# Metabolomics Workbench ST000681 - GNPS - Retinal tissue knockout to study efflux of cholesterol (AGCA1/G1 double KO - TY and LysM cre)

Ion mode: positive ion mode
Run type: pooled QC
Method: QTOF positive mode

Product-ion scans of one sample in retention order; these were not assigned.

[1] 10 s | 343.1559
mass/charge: 59.0596, 163.0663, 208.9515, 230.9292, 255.1481, 256.1517, 271.1393, 277.9938, 297.1456, 297.1601, 300.9709, 301.1297, 302.1293, 325.1809, 343.1558
I: 4, 34, 2, 1, 1, 3, 3, 3, 2, 1, 3, 7, 54, 2, 100

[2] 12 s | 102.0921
mass/charge: 60.0436, 60.0801
I: 100, 24

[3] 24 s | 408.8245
mass/charge: 112.8954, 114.8929, 136.9398, 138.9383, 202.9684, 210.8725, 212.8690, 212.9715, 218.9426, 234.9166, 236.9156, 284.8057, 300.9467, 308.8497, 310.8488, 310.9499, 316.9182, 317.1170, 382.9549, 398.9233, 399.1290, 408.8249
I: 26, 50, 48, 9, 6, 9, 33, 20, 70, 35, 5, 6, 83, 14, 100, 10, 48, 5, 5, 40, 4, 15

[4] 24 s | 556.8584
mass/charge: 112.8954, 114.8930, 136.9386, 218.9410, 234.9164, 262.7596, 278.9006, 284.8055, 286.8028, 292.8728, 294.8730, 308.8478, 316.9210, 318.9178, 332.8948, 360.7343, 429.2180, 430.8723, 458.7119, 458.8741, 528.8471, 556.8532
I: 8, 9, 23, 4, 100, 7, 3, 5, 7, 8, 19, 5, 5, 6, 91, 9, 25, 21, 8, 9, 41, 11

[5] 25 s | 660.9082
mass/charge: 136.9393, 218.9420, 234.9174, 292.8760, 294.8741, 300.9461, 308.8484, 316.9186, 332.8942, 334.8945, 398.9228, 450.8060, 464.7852, 480.9274, 496.8963, 514.8757, 548.7855, 562.7650, 562.9326, 594.8786, 612.8472, 660.8987
I: 46, 49, 64, 87, 34, 43, 38, 100, 37, 39, 28, 26, 63, 37, 48, 54, 41, 56, 53, 44, 47, 49

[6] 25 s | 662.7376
mass/charge: 136.9396, 218.9428, 234.9167, 292.8758, 294.8699, 300.9456, 308.8486, 310.8474, 316.9203, 332.8939, 464.7845, 466.7800, 480.9232, 496.9000, 548.7897, 562.7654, 562.9285, 564.7580, 594.8796, 660.7386, 660.9036, 662.7432
I: 32, 47, 48, 90, 37, 52, 54, 33, 78, 32, 57, 69, 43, 43, 29, 70, 60, 100, 30, 38, 64, 46

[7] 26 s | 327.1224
mass/charge: 136.9391, 138.9344, 181.0557, 209.1159, 212.8712, 212.9721, 228.9856, 236.9145, 237.1131, 255.1292, 294.1927, 294.8762, 294.9362, 295.0150, 295.0914, 295.1312, 295.1462, 310.8467, 311.0903, 311.1276, 311.1997, 327.1199
I: 5, 5, 5, 14, 13, 30, 8, 7, 12, 5, 5, 10, 8, 78, 20, 12, 6, 10, 11, 100, 5, 100

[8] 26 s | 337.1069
mass/charge: 136.9400, 138.9377, 140.9371, 209.1186, 212.8707, 212.9733, 236.9137, 237.1095, 238.9129, 239.0663, 255.1122, 294.8798, 294.9266, 295.0129, 295.0925, 295.1324, 311.0909, 311.1289, 311.1813, 327.1211, 327.1899, 337.1065
I: 6, 17, 4, 6, 3, 9, 8, 3, 6, 3, 4, 5, 3, 25, 6, 4, 5, 29, 3, 54, 3, 100

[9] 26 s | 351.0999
mass/charge: 136.9413, 138.9384, 209.1128, 236.9151, 238.9150, 239.0640, 253.0840, 295.0136, 295.0934, 295.1499, 311.0944, 311.1237, 311.1389, 311.1817, 327.1244, 327.1693, 337.1039, 337.1385, 337.1739, 337.2003, 337.2214, 351.1025
I: 7, 5, 3, 7, 7, 3, 5, 14, 3, 2, 3, 13, 4, 4, 34, 5, 100, 18, 7, 3, 2, 55

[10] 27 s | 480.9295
mass/charge: 136.9395, 218.9431, 234.9175, 300.9469, 316.9216, 371.1086, 425.1379, 469.1632, 480.9282
I: 11, 5, 2, 5, 5, 3, 100, 62, 4

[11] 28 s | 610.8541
mass/charge: 136.9392, 176.8759, 218.9407, 234.9174, 300.9457, 301.1409, 316.9202, 318.9183, 332.8927, 334.8937, 382.9471, 398.9231, 414.8955, 416.8953, 425.1366, 469.1700, 480.9279, 497.2472, 512.8781, 579.3390, 579.3623, 610.8616
I: 38, 13, 62, 66, 30, 10, 100, 11, 35, 12, 11, 22, 31, 10, 87, 60, 33, 13, 42, 13, 12, 13

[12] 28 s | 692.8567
mass/charge: 136.9409, 218.9429, 234.9174, 316.9219, 332.8999, 398.9239, 414.8951, 425.1345, 469.1562, 469.1786, 480.9302, 496.8930, 497.2357, 512.8694, 512.8912, 514.8720, 579.3370, 594.8784, 610.8593, 611.0239, 611.3403, 611.3680
I: 23, 47, 61, 91, 40, 16, 41, 100, 22, 14, 32, 24, 14, 20, 16, 13, 13, 27, 33, 16, 22, 12

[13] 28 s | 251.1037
mass/charge: 55.0644, 59.0526, 119.0838, 121.0248, 133.0685, 135.0816, 136.9390, 149.0216, 175.1153, 179.1127, 218.1108, 234.9177, 235.0909, 235.1270, 235.1702, 251.1066
I: 2, 9, 2, 4, 6, 3, 100, 6, 4, 3, 2, 15, 5, 6, 27, 19

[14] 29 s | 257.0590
mass/charge: 131.0840, 133.0975, 136.9390, 144.0531, 149.0219, 159.0782, 163.0758, 164.0774, 165.0963, 173.1255, 179.1040, 196.9523, 215.1397, 234.9179, 235.1679, 240.1315, 251.0570, 251.0978, 251.1206, 251.1599, 251.1790, 251.1932
I: 47, 16, 87, 23, 20, 57, 32, 100, 17, 23, 16, 17, 16, 37, 41, 34, 18, 47, 51, 21, 23, 15

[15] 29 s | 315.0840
mass/charge: 59.0632, 133.0645, 135.0803, 136.9394, 147.0646, 149.0221, 150.0271, 151.0270, 157.0476, 181.0695, 206.0875, 257.1034, 257.1631, 269.1050, 269.1339, 277.0817, 281.0796, 281.1365, 281.1653, 281.1772, 298.1477, 315.0841
I: 16, 8, 38, 4, 6, 9, 16, 16, 4, 3, 3, 4, 3, 6, 5, 100, 5, 76, 6, 4, 3, 66

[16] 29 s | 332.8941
mass/charge: 135.0828, 136.9399, 147.0656, 149.0232, 150.0298, 151.0284, 176.8687, 207.0852, 234.9174, 251.1049, 269.1078, 269.1234, 277.0851, 281.1335, 281.1619, 281.1778, 281.2115, 315.0832, 315.1533, 315.1840, 315.2437, 332.8938
I: 10, 100, 3, 4, 9, 6, 3, 4, 43, 5, 3, 4, 60, 49, 8, 3, 6, 69, 17, 12, 6, 10

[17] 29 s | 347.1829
mass/charge: 59.0618, 136.9408, 150.0275, 234.9195, 269.1153, 269.1566, 277.0829, 281.1343, 281.1711, 281.1948, 315.0829, 315.1220, 315.1754, 315.2075, 332.8965, 332.9086, 333.0782, 333.1201, 333.1474, 333.1697, 333.2071, 347.1830
I: 6, 16, 4, 42, 7, 4, 45, 40, 6, 4, 49, 12, 17, 7, 9, 5, 9, 9, 9, 14, 4, 100

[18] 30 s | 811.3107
mass/charge: 425.1352, 453.1677, 811.3080
I: 100, 25, 12

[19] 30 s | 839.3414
mass/charge: 425.1350, 453.1657, 811.3058, 839.3387
I: 92, 100, 3, 28

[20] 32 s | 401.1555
mass/charge: 59.0633, 119.0480, 136.9401, 160.9004, 163.1127, 219.1736, 221.1894, 231.0867, 249.1841, 250.1153, 265.1048, 267.1015, 267.1284, 267.1521, 267.1931, 299.1103, 303.1071, 319.1001, 341.0932, 345.1465, 383.1455, 384.1843
I: 16, 27, 17, 7, 12, 15, 9, 7, 63, 15, 14, 100, 68, 83, 46, 12, 23, 76, 7, 37, 8, 10

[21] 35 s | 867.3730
mass/charge: 437.1954, 451.7309, 453.1675, 454.0596, 454.2556, 454.3961, 454.7232, 454.8835, 455.0646, 867.3725
I: 4, 7, 100, 19, 7, 27, 25, 20, 11, 32

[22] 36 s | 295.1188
mass/charge: 105.0674, 121.1059, 123.0785, 123.1207, 133.0643, 133.1011, 149.0215, 151.0851, 153.0908, 155.0169, 158.0564, 161.0976, 179.1040, 194.1335, 204.0958, 222.1177, 231.2169, 247.0797, 247.1254, 249.2240, 277.2135, 295.1158
I: 4, 3, 4, 4, 100, 4, 12, 2, 3, 16, 3, 2, 3, 3, 3, 4, 8, 43, 3, 11, 24, 3

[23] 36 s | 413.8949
mass/charge: 119.0856, 133.0629, 135.0826, 143.0835, 145.1015, 149.0227, 156.0900, 247.0733, 247.1382, 263.1323, 267.1165, 277.1066, 277.1160, 277.2063, 277.2227, 295.1207, 295.1379, 295.1899, 295.2209, 397.1994, 397.2341, 397.3098
I: 20, 14, 8, 3, 3, 3, 3, 11, 5, 4, 4, 4, 3, 4, 9, 16, 5, 6, 7, 100, 4, 5

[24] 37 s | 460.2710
mass/charge: 119.0850, 135.0792, 415.2092, 437.1936, 443.2079, 460.2681
I: 21, 4, 9, 100, 8, 26

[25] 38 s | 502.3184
mass/charge: 88.1128, 415.2090, 437.1951, 460.2722, 473.2648, 488.2991, 502.3149
I: 52, 1, 2, 1, 40, 9, 100

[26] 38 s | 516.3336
mass/charge: 102.1277, 415.2114, 473.2621, 488.3054, 502.3167, 516.3295
I: 32, 2, 18, 3, 100, 28

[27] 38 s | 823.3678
mass/charge: 409.1613, 437.1915, 453.1629, 473.2617, 502.3153, 516.3293, 823.3743
I: 12, 100, 4, 12, 71, 40, 34

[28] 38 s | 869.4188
mass/charge: 437.1953, 453.1667, 454.1708, 455.1682, 502.3174, 823.3803
I: 8, 72, 88, 100, 3, 3

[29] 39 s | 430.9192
mass/charge: 119.0840, 129.0535, 133.0639, 135.0786, 149.0584, 151.0739, 279.1224, 297.1309, 315.1233, 332.1485, 353.0771, 414.2047
I: 4, 3, 100, 3, 28, 4, 11, 47, 11, 3, 10, 3

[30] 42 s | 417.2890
mass/charge: 107.0851, 119.0859, 120.0891, 121.0923, 133.0649, 135.0802, 136.0839, 137.0868, 271.2260, 281.1389, 282.1429, 283.1437, 288.2903
I: 2, 100, 71, 21, 3, 15, 10, 4, 5, 3, 3, 4, 12
